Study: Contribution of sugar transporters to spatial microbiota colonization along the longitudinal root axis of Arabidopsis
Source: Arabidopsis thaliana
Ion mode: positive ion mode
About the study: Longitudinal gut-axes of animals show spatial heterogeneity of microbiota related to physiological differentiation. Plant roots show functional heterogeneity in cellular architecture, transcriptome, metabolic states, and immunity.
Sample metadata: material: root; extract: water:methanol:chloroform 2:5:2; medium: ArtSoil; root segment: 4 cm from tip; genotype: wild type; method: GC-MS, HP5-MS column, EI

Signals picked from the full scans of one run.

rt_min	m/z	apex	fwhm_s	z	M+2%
17.93	299.082	1.2e4	2	1	16
17.93	315.113	6.0e3	3	1	-
17.93	357.125	3.7e3	2	1	-
17.93	217.107	6.3e3	4	-	-
17.93	281.062	3.0e3	3	-	-
17.99	217.103	4.7e3	4	-	-
18.00	217.103	4.7e3	4	-	-
18.06	219.123	3.8e3	2	-	-
18.06	204.106	1.3e4	2	-	-
18.06	292.144	8.6e3	2	1	17
18.06	375.160	6.1e3	2	1	20
18.06	305.151	5.7e3	2	-	-
18.06	451.232	3.2e3	2	1	23
18.07	239.187	3.5e3	1	-	-
18.10	116.056	9.8e3	2	-	-
18.10	128.057	9.8e3	2	-	-
18.10	144.088	8.4e3	2	-	-
18.10	338.299	7.6e3	2	1	10
18.10	198.137	3.7e3	2	1	-
18.10	131.078	1.2e4	3	1	-
18.10	67.056	3.1e3	7	-	-
18.10	353.321	3.0e3	2	1	-
18.11	78.030	4.7e3	49	-	-
18.12	295.113	2.1e4	1	1	20
18.12	369.133	1.0e4	2	1	25
18.12	325.000	9.6e3	2	1	-
18.12	279.081	4.9e3	2	-	-
18.12	534.991	4.2e3	2	1	36
18.12	145.091	3.9e3	2	-	-
18.12	413.070	3.2e3	2	-	-
18.12	415.051	1.9e4	2	1	28
18.12	149.060	1.7e4	3	-	-
18.12	401.001	1.7e4	1	1	26
18.12	267.011	1.5e4	2	1	19
18.12	326.982	1.2e4	1	1	20
18.12	265.034	7.1e3	2	-	-
18.12	475.021	6.3e3	2	1	38
18.12	399.021	6.1e3	2	-	-
18.12	460.972	6.1e3	2	1	32
18.12	133.050	5.5e3	2	-	-
18.12	205.061	5.0e3	1	-	-
18.12	489.076	4.8e3	2	1	30
18.12	458.990	4.6e3	2	1	-
18.12	339.050	4.4e3	2	1	-
18.12	268.010	4.1e3	2	-	-
18.12	433.208	4.1e3	2	1	24
18.12	400.022	3.0e3	1	-	-
18.12	331.169	2.8e4	2	1	17
18.12	191.098	2.7e4	2	1	9
18.12	259.127	1.0e4	2	1	14
18.12	319.168	8.2e3	2	1	15
18.12	421.222	7.7e3	2	1	24
18.12	305.152	7.1e3	2	-	-
18.12	262.137	5.7e3	2	-	-
18.12	117.041	5.3e3	2	-	-
18.12	129.063	4.2e3	3	-	-
18.12	97.031	3.6e3	2	-	-
18.12	189.083	3.4e3	2	-	-
18.13	217.114	2.9e4	2	1	12
18.13	205.111	8.8e3	2	-	-
18.13	307.167	7.5e3	2	1	14
18.13	103.060	6.3e3	2	1	-
18.13	169.074	4.4e3	2	-	-
18.13	204.106	1.0e4	3	-	-
18.13	91.057	3.7e3	3	-	-
18.15	299.081	5.5e3	4	1	13
18.15	387.155	4.0e3	2	1	28
18.23	217.100	4.8e3	2	-	-
18.24	117.041	9.3e3	2	1	7
18.25	369.331	5.5e3	1	1	-
18.25	129.043	4.2e3	2	-	-
18.26	78.033	4.1e3	2	-	-
18.29	191.098	9.2e3	2	1	-
18.29	259.126	3.5e3	2	1	14
18.29	217.112	1.7e4	1	-	-
18.29	331.167	7.9e3	2	-	-
18.29	319.168	5.6e3	2	1	17
18.29	307.165	4.9e3	2	1	14
18.29	262.136	4.3e3	2	1	12
18.29	421.221	3.7e3	2	1	-
18.29	205.112	3.6e3	2	-	-
18.29	332.170	3.6e3	1	-	-
18.34	191.097	8.1e3	2	1	-
18.34	331.167	6.5e3	2	-	-
18.34	319.166	4.5e3	2	1	-
18.34	307.165	4.0e3	2	1	-
18.34	205.111	3.0e3	2	-	-
18.34	103.059	4.3e3	2	1	-
18.34	259.125	3.0e3	2	1	-
18.35	217.111	1.3e4	2	-	-
18.40	331.166	5.2e3	2	1	19
18.40	197.071	4.5e3	1	-	-
18.41	133.018	3.1e3	6	-	-
18.41	270.119	3.0e3	2	-	-
18.41	331.168	5.1e3	2	1	20
18.43	749.307	3.6e3	2	1	38
18.43	299.081	2.9e4	2	1	15
18.43	387.154	2.1e4	2	1	-
18.43	389.142	1.1e4	2	1	15
18.43	433.218	3.6e3	2	-	-
